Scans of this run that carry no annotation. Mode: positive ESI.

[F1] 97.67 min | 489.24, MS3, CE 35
383.264  100
229.095  40
209.197  39
293.152  21
160.907  9
369.350  8
262.934  8
247.139  7
367.400  7
186.991  6
172.795  4
348.804  4
233.541  4
159.105  2

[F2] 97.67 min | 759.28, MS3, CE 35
655.310  100
371.037  36
551.584  28
610.888  26
225.065  20
653.719  18
311.432  18
353.225  14
308.879  7

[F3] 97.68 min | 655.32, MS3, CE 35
551.371  100
373.178  13
507.450  12
447.112  10
401.284  10
269.101  5
417.108  5
637.101  4
327.224  3
611.061  3
418.998  3
445.103  3
251.112  2
337.638  2
549.050  2
221.367  2

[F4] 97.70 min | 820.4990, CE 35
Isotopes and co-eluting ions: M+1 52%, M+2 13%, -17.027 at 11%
803.321  100
699.323  68
520.940  6
595.248  6
477.377  5
551.058  5
698.674  5
715.372  4
611.192  3
567.167  3
505.304  3
309.155  3
478.861  2
503.416  2
593.143  2

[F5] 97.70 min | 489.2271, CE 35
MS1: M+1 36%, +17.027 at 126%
383.241  100
369.077  48
293.152  43
229.092  35
470.834  17
247.074  15
209.116  14
265.058  13
232.849  12
471.683  7
453.190  7
443.158  7
263.170  6
206.938  5
172.972  5
472.363  4
203.048  4
231.069  3
196.908  3
140.900  3
221.149  3
190.985  3
200.993  2
367.312  2
144.898  2
317.316  2
249.220  2

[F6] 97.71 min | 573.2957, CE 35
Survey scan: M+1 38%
489.229  100
369.156  6
382.816  3
350.984  2

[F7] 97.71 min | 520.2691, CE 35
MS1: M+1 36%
490.276  100
489.233  34
370.044  7
369.122  6
383.961  4
293.133  3
294.222  2
472.022  2

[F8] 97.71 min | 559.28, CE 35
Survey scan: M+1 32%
489.129  100
383.304  17
540.091  17
541.333  15
368.841  14
517.771  8
499.804  3

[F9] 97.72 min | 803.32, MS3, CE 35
699.334  100
567.323  19
793.017  11
520.893  9
549.099  6
715.273  5
699.990  5
551.286  4
447.402  4
655.139  4
264.539  3

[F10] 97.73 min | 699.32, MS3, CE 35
595.400  100
373.249  64
311.019  28
279.328  25
611.229  22
463.589  19
655.404  18
419.231  15
269.329  15
445.163  13
356.952  12
309.018  12
403.117  11
470.852  11
507.398  10
251.402  9
263.045  9
505.426  7
679.780  7
225.373  7
491.288  6
636.900  6
401.154  5
417.480  4

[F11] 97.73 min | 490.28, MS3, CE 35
384.196  100
370.106  89
293.237  58
383.392  58
294.121  35
229.042  34
265.059  25
368.856  23
247.500  22
233.023  16
230.028  16
461.635  13
185.143  13
266.288  11
210.068  11
218.004  11
206.931  9
264.068  8
225.053  6
233.693  5
352.550  5
157.827  3
248.287  3
172.741  3
249.330  3

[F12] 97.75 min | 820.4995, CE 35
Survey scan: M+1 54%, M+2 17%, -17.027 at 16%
803.278  100
699.346  72
329.247  11
477.295  9
595.277  7
611.166  4
655.390  3
697.465  2
759.259  2

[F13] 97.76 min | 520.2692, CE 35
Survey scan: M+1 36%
490.181  100
489.272  32
370.155  6
369.368  4
383.182  3
503.287  3
293.305  2
384.074  2
294.362  2

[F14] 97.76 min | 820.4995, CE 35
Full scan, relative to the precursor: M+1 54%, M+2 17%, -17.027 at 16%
803.318  100
804.387  64
699.273  53
700.368  34
329.326  15
595.237  7
596.116  5
802.703  5
522.952  4
521.016  4
330.324  4
478.287  4
655.381  3
521.997  3
327.325  3
612.200  3
311.168  3
401.248  3
477.250  2
681.840  2
759.486  2
594.094  2

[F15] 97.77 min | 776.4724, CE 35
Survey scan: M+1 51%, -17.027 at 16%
760.357  100
656.341  66
759.280  59
655.273  36
552.457  7
551.310  7
329.135  5
654.610  4
477.215  4
568.329  4
715.246  3
330.213  2
257.017  2
612.259  2
478.189  2
611.414  2
716.410  2
550.494  2

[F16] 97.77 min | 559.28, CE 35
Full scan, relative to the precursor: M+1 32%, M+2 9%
489.175  100
369.166  13
541.132  11
524.276  4
357.099  4
401.109  3
510.433  3
509.349  3
382.828  3
513.352  3
477.131  2
517.868  2
263.173  2
462.927  2
518.658  2
523.191  2
335.067  2
528.150  2

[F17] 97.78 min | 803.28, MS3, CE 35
699.234  100
329.334  48
419.110  25
609.308  22
655.388  15
250.904  13
611.180  12
353.368  11
595.284  10
400.889  10
477.322  7
759.557  6
786.047  5

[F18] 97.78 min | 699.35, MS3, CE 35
595.313  100
567.232  36
611.300  26
373.369  20
507.447  19
253.325  15
418.938  15
267.131  12
279.159  11
311.489  10
225.152  9
593.375  7
313.102  7
549.406  6
328.786  5
264.966  4
339.031  4
322.837  4
295.216  3
352.095  3
479.140  3
401.195  3

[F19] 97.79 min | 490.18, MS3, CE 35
370.184  100
384.174  71
293.070  41
383.426  38
294.131  31
230.102  26
229.141  20
203.126  15
263.264  15
247.151  14
157.595  11
198.296  11
248.155  10
203.907  10
208.246  9
368.325  8
266.091  7
225.433  7
367.282  5
264.622  5
265.354  5
209.121  5
192.256  4
234.092  4
249.125  4
366.571  4
246.195  4
369.244  3

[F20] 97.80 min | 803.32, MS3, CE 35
699.387  100
549.280  20
477.397  16
611.174  16
329.539  9
696.793  5
397.006  4
698.611  3
759.369  3

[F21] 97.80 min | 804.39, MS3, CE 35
699.285  100
700.372  45
655.486  11
596.258  10
477.268  9
611.238  9
329.259  8
612.061  8
446.145  7
626.943  6
401.089  6
594.896  6
568.395  5
595.500  5
593.015  5
311.158  5
374.356  5
295.118  4
372.201  4
381.378  4
265.340  3
330.238  3
327.283  3
373.226  3
489.499  2

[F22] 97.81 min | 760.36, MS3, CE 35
656.120  100
654.841  25
329.112  16
551.090  13
715.998  12
478.181  10
509.627  10
567.960  10
567.142  8
524.330  8
477.533  7
473.264  6
371.490  5
414.442  5
508.519  5
521.976  5
464.266  4
374.224  3

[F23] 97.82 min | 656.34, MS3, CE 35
611.568  100
552.468  58
211.175  28
374.216  23
252.216  19
353.353  14
551.158  12
650.873  12
256.068  11
463.970  10
296.285  8
568.235  7
373.381  7
479.938  6
280.037  5

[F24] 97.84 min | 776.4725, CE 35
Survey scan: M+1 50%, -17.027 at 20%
760.328  100
656.302  67
759.250  56
655.279  37
507.503  5
478.494  5
521.031  4
552.266  4
654.489  3
611.259  3
551.508  2
716.303  2
373.239  2
477.468  2
418.369  2
508.245  2

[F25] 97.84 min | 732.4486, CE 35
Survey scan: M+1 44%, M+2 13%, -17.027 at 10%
715.319  100
611.224  58
507.276  9
477.124  3
329.121  2

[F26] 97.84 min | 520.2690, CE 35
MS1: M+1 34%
490.289  100
489.320  30
370.049  7
294.190  5
503.508  4
383.248  4
293.074  3
369.016  3
485.445  2

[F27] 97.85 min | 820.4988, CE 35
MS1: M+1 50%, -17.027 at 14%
803.311  100
804.360  80
699.283  59
700.267  36
595.161  14
611.308  8
477.276  6
373.304  5
785.099  5
521.229  4
596.106  4
478.330  4
655.379  3
522.169  3
759.422  3
609.713  3
697.460  3
264.849  2
460.911  2
568.286  2

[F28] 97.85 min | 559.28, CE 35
489.371  100
541.383  39
488.736  33
253.005  14
520.925  12
383.382  11
514.653  11
490.329  9
469.559  8
459.379  7
471.289  7
474.286  6
368.809  5
229.060  5
425.884  4
500.224  4
453.487  3
540.328  3
455.166  2

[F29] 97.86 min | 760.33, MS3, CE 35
656.361  100
655.200  74
552.310  22
329.330  20
567.125  17
477.512  17
523.414  11
445.138  11
742.190  10
373.401  9
611.455  8
434.635  8
359.100  7
252.560  6
672.237  6
357.145  6
309.936  5
413.309  4
267.286  4
506.130  3
269.000  3
297.125  3
353.002  2

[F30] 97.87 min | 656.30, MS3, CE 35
551.158  100
552.313  68
401.388  20
612.181  20
340.420  17
417.288  17
637.662  17
532.815  16
567.423  15
374.393  13
446.545  13
342.312  11
296.971  11
269.830  9
504.911  6
419.776  6
464.229  5
283.237  4

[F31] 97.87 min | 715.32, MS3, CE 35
611.243  100
248.740  8
373.225  7
567.289  5
696.323  5
507.405  5
627.535  4

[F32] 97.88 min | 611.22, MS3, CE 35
507.292  100
419.000  20
373.264  16
463.282  12
269.154  9
504.878  8
176.812  7
220.726  5
260.536  4
311.234  4
315.302  4
402.555  3
360.639  3
403.225  2

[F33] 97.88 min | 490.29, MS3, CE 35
384.127  100
383.342  38
369.359  29
246.887  22
370.412  21
266.056  17
294.329  14
265.077  14
173.032  13
233.269  11
292.990  7
203.009  7
248.289  7
230.263  6
228.987  6
189.051  6
203.990  5
193.118  5
352.990  5
169.069  4
210.123  4
187.107  3
472.312  3
156.745  3

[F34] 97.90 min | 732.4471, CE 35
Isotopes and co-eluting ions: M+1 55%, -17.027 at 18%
715.284  100
611.283  77
507.207  9
567.374  4
520.884  3
523.384  3
329.375  2
713.513  2

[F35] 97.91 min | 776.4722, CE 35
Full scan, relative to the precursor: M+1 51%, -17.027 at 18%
760.333  100
759.206  56
656.340  54
655.288  33
654.620  7
552.290  6
329.131  5
612.298  4
477.309  3
569.438  3
672.498  2
716.020  2
568.369  2
551.380  2

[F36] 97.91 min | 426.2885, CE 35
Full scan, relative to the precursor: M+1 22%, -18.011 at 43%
408.253  100
409.316  25
385.126  11
390.407  11
391.181  9
334.204  8
339.209  7
366.303  7
331.765  6
155.042  5
377.176  5
395.290  5
281.276  5
245.084  4
337.356  4
208.136  4
153.201  4
292.281  4
357.225  3
382.088  3
395.975  3
254.086  3
181.083  2
354.819  2

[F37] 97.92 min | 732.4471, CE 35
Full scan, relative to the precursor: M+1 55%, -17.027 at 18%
715.300  100
611.232  77
716.278  65
612.205  41
507.244  8
329.343  3
521.023  3
567.333  2

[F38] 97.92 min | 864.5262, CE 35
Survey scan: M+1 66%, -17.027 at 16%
847.325  100
743.284  52
759.434  8
744.016  6
741.386  5
595.427  4
581.669  4
253.319  4
375.745  4
476.799  4
375.087  4
793.025  4
594.693  4
327.086  3
627.521  3
521.294  3
361.392  3
784.917  3
417.143  3
639.414  3
373.283  3
459.472  2
303.212  2
311.163  2

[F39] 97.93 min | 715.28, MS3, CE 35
611.256  100
507.322  18
555.843  4
295.010  3
523.532  2
309.306  2
329.413  2
567.311  2

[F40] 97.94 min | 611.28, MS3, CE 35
507.317  100
355.016  5
417.178  5
190.844  5
295.201  4
419.543  4
403.361  4
225.349  4
523.140  3
329.495  3

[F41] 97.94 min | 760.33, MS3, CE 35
656.460  100
655.051  71
343.194  28
524.676  26
742.321  23
627.756  22
505.319  20
477.787  18
491.721  12
478.509  12
373.170  11
612.625  8
479.432  6
604.753  6
508.390  5
552.090  4

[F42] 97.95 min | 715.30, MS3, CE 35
611.154  100
507.285  17
523.129  5
329.222  5
473.354  3
463.371  3
313.177  2

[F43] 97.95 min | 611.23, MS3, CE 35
507.317  100
313.002  15
403.065  13
417.212  9
328.996  6
463.255  5
315.095  5
418.941  5
373.136  4
399.499  3
357.410  3
177.167  3
250.987  3
523.459  3
181.088  2
265.076  2

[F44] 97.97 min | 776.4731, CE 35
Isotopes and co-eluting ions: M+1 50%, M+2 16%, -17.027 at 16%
759.334  100
655.308  74
551.353  9
477.206  7
329.122  4
521.038  3
611.388  3
265.074  3
741.061  3
567.317  2

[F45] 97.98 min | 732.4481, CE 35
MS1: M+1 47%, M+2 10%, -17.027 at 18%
715.247  100
611.219  94
507.320  7
329.245  4
714.138  3
671.321  2

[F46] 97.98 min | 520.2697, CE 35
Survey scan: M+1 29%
489.165  100
369.136  9
383.135  5
249.170  3

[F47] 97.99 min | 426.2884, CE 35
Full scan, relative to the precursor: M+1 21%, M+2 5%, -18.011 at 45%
408.188  100
281.254  27
385.315  13
332.854  12
409.239  12
137.016  8
339.371  8
357.383  7
367.340  7
322.986  6
296.320  6
172.855  6
397.265  5
358.161  4
318.796  4
312.155  3
207.193  3
381.088  3
267.209  3
263.921  3
245.310  2
121.895  2
230.067  2
156.154  2

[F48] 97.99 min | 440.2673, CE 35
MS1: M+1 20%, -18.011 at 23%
422.025  100
405.117  32
260.859  19
357.050  15
383.965  14
290.301  13
409.281  13
273.114  10
340.203  10
422.812  9
134.947  8
163.168  8
324.263  8
300.224  7
330.133  7
346.127  7
327.342  5

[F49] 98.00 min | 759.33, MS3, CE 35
655.307  100
551.101  39
251.265  12
477.281  11
329.262  11
414.062  8
415.713  8
696.978  8
521.124  5
551.724  4
549.738  4
419.522  3
311.434  2

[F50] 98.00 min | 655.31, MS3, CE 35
551.188  100
329.327  24
463.363  18
416.900  15
268.915  11
373.068  9
549.144  7
444.965  6
251.449  5
401.292  5
507.126  5
249.243  5
225.213  4
297.649  4
567.072  3
611.158  3
637.470  3
403.420  3

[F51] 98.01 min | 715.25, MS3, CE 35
611.274  100
507.202  9
671.316  5
697.005  3
313.109  3
300.690  2
592.928  2
251.364  2
564.823  2

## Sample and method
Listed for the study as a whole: food metagenome, blank sample
Mass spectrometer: LTQ-FT (Thermo Fisher Scientific)
Sample: organism: food metagenome; food: Lactic acid bacteria beverages
Study: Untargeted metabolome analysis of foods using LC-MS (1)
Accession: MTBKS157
